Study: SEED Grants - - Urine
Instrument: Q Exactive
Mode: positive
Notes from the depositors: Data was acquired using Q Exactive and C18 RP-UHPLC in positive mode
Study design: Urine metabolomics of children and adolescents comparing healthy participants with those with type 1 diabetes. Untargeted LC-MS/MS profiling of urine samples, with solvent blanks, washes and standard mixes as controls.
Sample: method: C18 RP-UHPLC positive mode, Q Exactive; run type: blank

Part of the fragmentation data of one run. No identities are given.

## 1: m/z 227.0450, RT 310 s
84.960:37 86.096:3 98.986:11 101.986:5 102.970:10 116.997:14 119.996:4 120.980:5 135.008:14 144.992:28 162.007:7 163.003:100 181.013:14 186.018:5

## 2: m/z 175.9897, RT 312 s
56.965:5 74.931:23 84.960:6 89.964:4 98.987:19 116.997:33 130.065:100 135.008:46 151.938:6 152.974:18 153.018:9 170.984:19

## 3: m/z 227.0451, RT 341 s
84.960:44 86.096:4 98.986:11 101.986:7 102.970:10 116.997:13 119.997:5 120.981:5 135.008:17 143.997:4 144.992:26 161.970:5 162.007:6 163.002:100 181.013:13 186.018:6

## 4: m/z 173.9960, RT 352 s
74.931:17 84.960:12 98.987:9 116.997:29 125.002:3 130.065:100 135.008:46 135.927:4 149.023:3 151.939:19 152.974:17 153.019:5 153.937:12 170.984:16

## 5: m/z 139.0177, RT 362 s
56.965:100 61.040:18 72.937:8 89.964:3 90.948:3 96.008:6 97.991:6 108.015:3 111.968:4 112.967:4 113.964:41 116.002:4 116.972:20 121.040:11 122.060:3 131.974:29 132.969:10 135.007:4

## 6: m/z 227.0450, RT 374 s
84.960:41 98.987:10 100.112:3 101.986:6 102.970:9 114.956:4 116.997:11 117.980:8 119.975:4 119.997:5 120.981:5 135.008:16 144.992:26 161.969:10 162.007:6 163.003:100 163.965:3 181.013:14 186.019:5

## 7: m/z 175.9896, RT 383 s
56.965:4 74.931:15 84.960:10 98.986:11 116.997:21 130.065:100 130.123:4 133.928:6 135.008:44 135.926:4 151.940:36 152.974:17 153.018:5 153.937:26 169.950:5 170.984:5

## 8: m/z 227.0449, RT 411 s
84.960:40 86.097:5 98.986:9 101.986:7 102.970:12 114.956:10 115.964:7 116.972:7 116.997:14 117.980:21 119.975:8 119.997:5 132.967:8 135.007:15 140.996:5 144.992:28 161.969:28 162.007:8 163.002:100 163.965:14 181.013:12 186.019:6

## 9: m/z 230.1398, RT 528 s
57.970:5 107.053:7 118.949:14 119.957:14 120.965:12 121.973:47 136.960:14 148.087:30 162.142:8 165.962:64 166.951:7 184.888:9 188.977:8 230.141:100

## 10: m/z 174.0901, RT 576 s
133.063:55 151.941:37 174.089:100

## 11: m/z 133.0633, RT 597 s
65.026:26 86.096:68 89.002:100 90.001:8 92.037:10 97.009:9 98.007:88 117.959:38 118.968:6 129.924:5 133.063:79

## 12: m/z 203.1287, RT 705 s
59.061:2 121.076:9 122.071:22 123.079:2 138.055:6 145.076:3 146.071:5 160.087:3 161.082:8 161.106:9 162.066:2 162.078:2 162.091:3 162.103:17 162.907:9 163.087:4 163.098:10 176.118:2 185.108:5 186.102:15 187.098:8 203.131:100

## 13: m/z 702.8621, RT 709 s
90.977:55 126.842:6 158.964:56 182.026:5 226.951:100 243.052:5 280.282:6 281.333:6 296.832:5 348.384:5 362.926:10 683.669:6

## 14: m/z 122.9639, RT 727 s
56.965:30 70.013:16 79.018:100 88.023:45

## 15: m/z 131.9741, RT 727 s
56.965:14 61.040:10 68.008:20 72.937:33 77.013:55 86.018:13 87.004:29 88.004:100 89.002:43 90.948:11 97.009:44 98.007:21 99.014:5 100.028:3 113.964:30 114.965:4 115.964:23 116.972:5 117.959:9 131.974:15

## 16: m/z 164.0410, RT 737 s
61.040:9 72.937:7 84.960:53 90.947:5 98.987:5 102.970:13 105.033:7 113.964:18 116.966:8 116.997:11 118.967:15 119.975:14 120.981:7 131.974:10 132.969:7 135.008:22 139.029:7 139.982:20 140.030:8 140.972:7 141.025:100 164.041:40

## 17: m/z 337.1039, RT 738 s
116.975:21 117.958:7 132.969:55 134.985:7 150.980:26 160.964:76 178.975:80 224.902:34 225.865:8 243.876:21 249.897:14 252.896:22 253.880:8 266.922:11 267.907:10 268.870:44 286.881:27 295.902:13 308.805:7 309.928:10 320.897:9 337.104:100
